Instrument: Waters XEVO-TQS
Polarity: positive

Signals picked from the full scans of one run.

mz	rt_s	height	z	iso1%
658.515	403	1.9e7	-	-
363.432	403	1.9e7	-	-
658.387	403	1.6e7	-	-
659.283	403	1.6e7	-	-
363.496	403	1.4e7	-	-
659.347	403	1.2e7	-	-
655.058	405	8.4e7	-	-
461.263	405	8.2e7	-	-
461.071	405	8.2e7	-	-
461.199	405	8.1e7	-	-
461.135	405	7.6e7	-	-
461.007	405	7.2e7	-	-
461.391	405	7.0e7	-	-
460.943	405	7.0e7	-	-
461.327	405	6.8e7	-	-
460.879	405	6.8e7	-	-
461.455	405	6.1e7	-	-
460.815	405	5.8e7	-	-
461.520	405	5.3e7	-	-
460.751	405	5.1e7	-	-
460.687	405	4.4e7	-	-
461.584	405	3.6e7	-	-
655.762	405	2.9e7	-	-
166.533	407	1.1e8	-	-
167.237	407	1.1e8	-	-
255.861	407	9.1e7	-	-
126.317	407	9.1e7	-	-
98.075	407	6.1e7	-	-
167.365	407	5.7e7	-	-
97.755	407	5.7e7	-	-
214.688	407	5.1e7	-	-
214.560	407	5.1e7	-	-
214.624	407	4.6e7	-	-
214.496	407	4.4e7	-	-
126.381	407	4.3e7	-	-
214.432	407	4.2e7	-	-
214.368	407	3.9e7	-	-
215.264	407	3.1e7	-	-
138.612	407	2.7e7	-	-
138.548	407	2.7e7	-	-
358.310	407	2.0e7	-	-
81.744	407	1.9e7	-	-
84.818	407	1.9e7	-	-
84.626	407	1.9e7	-	-
84.946	407	1.8e7	-	-
84.690	407	1.8e7	-	-
167.493	407	1.8e7	-	-
81.296	407	1.7e7	-	-
84.882	407	1.7e7	-	-
102.174	407	1.6e7	-	-
81.552	407	1.6e7	-	-
85.010	407	1.6e7	-	-
84.498	407	1.6e7	-	-
99.804	407	1.5e7	-	-
85.139	407	1.4e7	-	-
102.110	407	1.4e7	-	-
99.676	407	1.2e7	-	-
255.733	409	8.5e7	-	-
167.301	409	8.5e7	-	-
255.925	409	8.3e7	-	-
255.797	409	8.2e7	-	-
255.605	409	8.1e7	-	-
255.669	409	8.1e7	-	-
255.989	409	8.0e7	-	-
166.469	409	7.6e7	-	-
255.477	409	6.9e7	-	-
255.541	409	6.8e7	-	-
97.947	409	6.1e7	-	-
98.011	409	6.0e7	-	-
97.883	409	5.8e7	-	-
256.246	409	5.7e7	-	-
255.413	409	5.5e7	-	-
97.691	409	5.2e7	-	-
215.008	409	5.2e7	-	-
97.627	409	5.1e7	-	-
215.072	409	5.1e7	-	-
214.752	409	4.9e7	-	-
214.944	409	4.8e7	-	-
214.880	409	4.7e7	-	-
214.816	409	4.4e7	-	-
215.136	409	4.4e7	-	-
256.310	409	4.1e7	-	-
98.267	409	3.9e7	-	-
215.200	409	3.6e7	-	-
167.429	409	3.5e7	-	-
657.874	409	2.3e7	-	-
256.374	409	2.3e7	-	-
344.800	409	1.8e7	-	-
344.736	409	1.5e7	-	-
100.060	409	1.4e7	-	-
99.740	409	1.4e7	-	-
99.612	409	1.1e7	-	-
256.117	411	7.9e7	-	-
256.182	411	6.5e7	-	-
97.819	411	5.8e7	-	-
97.563	411	4.7e7	-	-
97.499	411	4.3e7	-	-
362.343	411	3.7e7	-	-
138.933	411	3.6e7	-	-
138.997	411	3.3e7	-	-
139.189	411	3.2e7	-	-
97.435	411	2.8e7	-	-
139.317	411	2.1e7	-	-
99.996	411	1.7e7	-	-
344.928	411	1.6e7	-	-
99.868	411	1.4e7	-	-
81.424	411	1.4e7	-	-
100.316	411	1.2e7	-	-
125.484	413	1.0e8	-	-
256.053	413	9.0e7	-	-
125.420	413	7.3e7	-	-
98.139	413	5.6e7	-	-
98.203	413	5.1e7	-	-
138.869	413	3.5e7	-	-
139.061	413	3.3e7	-	-
138.804	413	3.3e7	-	-
138.676	413	3.3e7	-	-
139.125	413	3.1e7	-	-
138.740	413	3.1e7	-	-
166.405	413	2.9e7	-	-
139.253	413	2.7e7	-	-
98.331	413	2.3e7	-	-
251.507	413	2.3e7	-	-
251.571	413	2.2e7	-	-
327.064	413	2.0e7	-	-
326.936	413	1.9e7	-	-
849.802	419	1.1e8	-	-
847.882	419	9.9e7	-	-
849.866	419	9.6e7	-	-
850.315	419	9.4e7	-	-
144.376	423	7.7e7	-	-
656.082	425	3.1e7	-	-
147.386	429	5.4e7	-	-
145.465	429	4.0e7	-	-
458.510	435	1.1e8	-	-
457.934	435	1.1e8	-	-
635.019	435	1.0e8	-	-
458.574	435	1.0e8	-	-
254.197	435	1.0e8	-	-
253.620	435	1.0e8	-	-
634.891	435	1.0e8	-	-
634.955	435	9.4e7	-	-
253.556	435	9.3e7	-	-
254.261	435	8.9e7	-	-
253.492	435	8.4e7	-	-
252.404	435	6.7e7	-	-
254.325	435	5.7e7	-	-
253.428	435	5.4e7	-	-
363.432	435	4.9e7	-	-
658.707	435	4.1e7	-	-
363.496	435	3.9e7	-	-
702.496	435	3.5e7	-	-
702.240	435	3.2e7	-	-
424.001	437	7.8e7	-	-
423.873	437	7.5e7	-	-
423.809	437	7.1e7	-	-
423.937	437	7.0e7	-	-
424.065	437	7.0e7	-	-
614.469	437	6.9e7	-	-
423.617	437	6.9e7	-	-
421.952	437	6.4e7	-	-
614.341	437	6.1e7	-	-
614.533	437	6.0e7	-	-
614.277	437	5.9e7	-	-
614.597	437	5.8e7	-	-
614.213	437	5.7e7	-	-
423.489	437	5.7e7	-	-
424.129	437	5.6e7	-	-
614.405	437	5.6e7	-	-
424.193	437	5.3e7	-	-
614.149	437	5.3e7	-	-
658.515	437	5.1e7	-	-
658.195	437	4.9e7	-	-
614.085	437	4.8e7	-	-
658.259	437	4.7e7	-	-
422.208	437	4.7e7	-	-
423.425	437	4.6e7	-	-
658.387	437	4.6e7	-	-
658.579	437	4.6e7	-	-
658.323	437	4.5e7	-	-
658.131	437	4.4e7	-	-
658.451	437	4.4e7	-	-
658.643	437	4.3e7	-	-
423.361	437	4.2e7	-	-
424.257	437	3.9e7	-	-
422.272	437	3.7e7	-	-
658.067	437	3.7e7	-	-
424.321	437	3.4e7	-	-
658.003	437	3.4e7	-	-
526.311	439	7.9e7	-	-
526.247	439	7.2e7	-	-
526.119	439	7.0e7	-	-
423.681	439	6.9e7	-	-
526.183	439	6.9e7	-	-
526.439	439	6.8e7	-	-
421.632	439	6.7e7	-	-
526.503	439	6.7e7	-	-
526.375	439	6.7e7	-	-
526.567	439	6.5e7	-	-
421.888	439	6.4e7	-	-
526.055	439	6.4e7	-	-
421.824	439	6.4e7	-	-
422.080	439	6.1e7	-	-
422.016	439	6.1e7	-	-
525.991	439	5.5e7	-	-
421.568	441	6.9e7	-	-
482.391	441	6.6e7	-	-
482.263	441	6.6e7	-	-
421.760	441	6.5e7	-	-
421.504	441	6.5e7	-	-
423.745	441	6.4e7	-	-
482.519	441	6.3e7	-	-
482.199	441	6.3e7	-	-
421.696	441	6.2e7	-	-
423.553	441	6.1e7	-	-
482.455	441	5.9e7	-	-
526.631	441	5.9e7	-	-
421.440	441	5.7e7	-	-
482.135	441	5.7e7	-	-
422.144	441	5.3e7	-	-
421.376	441	5.2e7	-	-
804.798	441	4.2e7	-	-
760.817	444	3.7e7	-	-
672.663	446	7.4e7	-	-
716.772	446	5.5e7	-	-
716.836	446	4.7e7	-	-
717.349	446	4.1e7	-	-
672.855	446	4.1e7	-	-
717.413	446	3.9e7	-	-
717.093	446	3.9e7	-	-
716.900	446	3.7e7	-	-
628.489	448	9.9e7	-	-
628.681	448	7.1e7	-	-
627.977	448	6.3e7	-	-
672.727	448	6.1e7	-	-
628.745	448	5.7e7	-	-
672.791	448	5.3e7	-	-
628.809	448	4.9e7	-	-
628.873	448	4.2e7	-	-
629.066	448	4.0e7	-	-
673.111	448	3.6e7	-	-
628.425	450	1.1e8	-	-
584.251	450	1.1e8	-	-
584.443	450	1.1e8	-	-
584.123	450	1.1e8	-	-
584.187	450	1.1e8	-	-
584.315	450	1.0e8	-	-
584.379	450	1.0e8	-	-
584.571	450	1.0e8	-	-
584.507	450	9.9e7	-	-
628.233	450	9.7e7	-	-
628.361	450	9.3e7	-	-
584.635	450	8.8e7	-	-
628.553	450	8.6e7	-	-
584.699	450	8.2e7	-	-
584.059	450	8.0e7	-	-
628.617	450	7.8e7	-	-
628.041	450	7.6e7	-	-
583.995	450	7.3e7	-	-
584.763	450	7.0e7	-	-
583.931	450	6.5e7	-	-
584.827	450	5.3e7	-	-
584.891	450	4.5e7	-	-
627.913	450	4.4e7	-	-
629.258	450	3.6e7	-	-
540.332	452	1.1e8	-	-
540.460	452	1.1e8	-	-
540.204	452	1.0e8	-	-
540.268	452	1.0e8	-	-
540.524	452	1.0e8	-	-
540.588	452	1.0e8	-	-
540.140	452	9.8e7	-	-
540.076	452	9.3e7	-	-
540.652	452	8.4e7	-	-
540.012	452	7.6e7	-	-
540.716	452	7.0e7	-	-
540.780	452	5.4e7	-	-
540.844	452	4.8e7	-	-
539.884	452	4.3e7	-	-
585.019	452	4.1e7	-	-
584.955	452	4.1e7	-	-
539.948	454	6.1e7	-	-
496.733	454	5.4e7	-	-
496.412	456	1.0e8	-	-
496.348	456	9.8e7	-	-
496.220	456	9.7e7	-	-
496.477	456	9.6e7	-	-
496.284	456	9.4e7	-	-
496.541	456	8.8e7	-	-
496.156	456	8.6e7	-	-
496.092	456	8.5e7	-	-
496.605	456	7.9e7	-	-
496.028	456	7.6e7	-	-
496.669	456	7.3e7	-	-
495.964	456	6.8e7	-	-
730.408	456	6.0e7	-	-
730.280	456	5.8e7	-	-
730.536	456	5.6e7	-	-
730.600	456	5.3e7	-	-
730.344	456	5.3e7	-	-
730.665	456	4.9e7	-	-
730.152	456	4.6e7	-	-
730.088	456	3.8e7	-	-
686.555	458	7.3e7	-	-
686.235	458	7.1e7	-	-
686.299	458	7.1e7	-	-
686.363	458	7.0e7	-	-
686.491	458	7.0e7	-	-
686.427	458	6.6e7	-	-
686.619	458	6.2e7	-	-
686.171	458	5.7e7	-	-
686.683	458	5.6e7	-	-
686.107	458	5.5e7	-	-
730.472	458	5.3e7	-	-
452.236	458	5.0e7	-	-
452.428	458	5.0e7	-	-
686.747	458	4.9e7	-	-
452.492	458	4.6e7	-	-
452.172	458	4.6e7	-	-
452.556	458	4.5e7	-	-
452.108	458	4.3e7	-	-
642.446	460	8.2e7	-	-
642.318	460	8.0e7	-	-
642.574	460	8.0e7	-	-
642.254	460	8.0e7	-	-
642.382	460	7.6e7	-	-
642.190	460	7.5e7	-	-
642.510	460	7.4e7	-	-
642.702	460	7.3e7	-	-
642.638	460	7.1e7	-	-
642.126	460	7.0e7	-	-
642.062	460	6.2e7	-	-
642.766	460	5.6e7	-	-
641.998	460	4.7e7	-	-
598.400	462	8.1e7	-	-
598.464	462	8.0e7	-	-
598.336	462	7.8e7	-	-
598.272	462	7.8e7	-	-
598.528	462	7.6e7	-	-
598.592	462	7.2e7	-	-
598.144	462	7.2e7	-	-
598.656	462	6.9e7	-	-
598.208	462	6.8e7	-	-
598.080	462	6.4e7	-	-
598.016	462	5.6e7	-	-
598.720	462	5.5e7	-	-
598.784	462	4.7e7	-	-
597.952	462	4.3e7	-	-
832.198	462	3.9e7	-	-
832.582	462	3.9e7	-	-
832.710	462	3.2e7	-	-
554.225	464	7.6e7	-	-
554.481	464	7.3e7	-	-
554.353	464	7.1e7	-	-
554.289	464	6.9e7	-	-
554.161	464	6.8e7	-	-
554.673	464	5.9e7	-	-
554.033	464	5.4e7	-	-
554.737	464	5.2e7	-	-
553.969	464	4.8e7	-	-
788.729	464	4.3e7	-	-
788.089	464	3.8e7	-	-
832.646	464	3.5e7	-	-
554.545	466	6.7e7	-	-
554.417	466	6.5e7	-	-
554.609	466	6.3e7	-	-
554.097	466	5.8e7	-	-
744.685	466	5.3e7	-	-
788.665	466	4.8e7	-	-
744.749	466	4.5e7	-	-
744.108	466	4.1e7	-	-
744.813	466	3.8e7	-	-
744.044	466	3.5e7	-	-
510.306	468	5.0e7	-	-
700.704	468	5.0e7	-	-
510.370	468	4.9e7	-	-
510.434	468	4.6e7	-	-
510.242	468	4.5e7	-	-
510.498	468	4.4e7	-	-
510.562	468	4.4e7	-	-
700.768	468	4.2e7	-	-
510.177	468	4.1e7	-	-
699.999	468	4.0e7	-	-
510.113	468	3.9e7	-	-
510.626	468	3.9e7	-	-
510.049	468	3.8e7	-	-
700.832	468	3.4e7	-	-
509.985	468	3.3e7	-	-
701.280	468	3.2e7	-	-
701.344	468	3.0e7	-	-
700.640	470	5.8e7	-	-
700.960	470	2.7e7	-	-
657.682	472	3.2e7	-	-
657.747	472	2.9e7	-	-
612.484	474	5.2e7	-	-
612.228	474	5.2e7	-	-
612.420	474	5.1e7	-	-
612.612	474	4.5e7	-	-
612.100	474	4.3e7	-	-
612.036	474	4.2e7	-	-
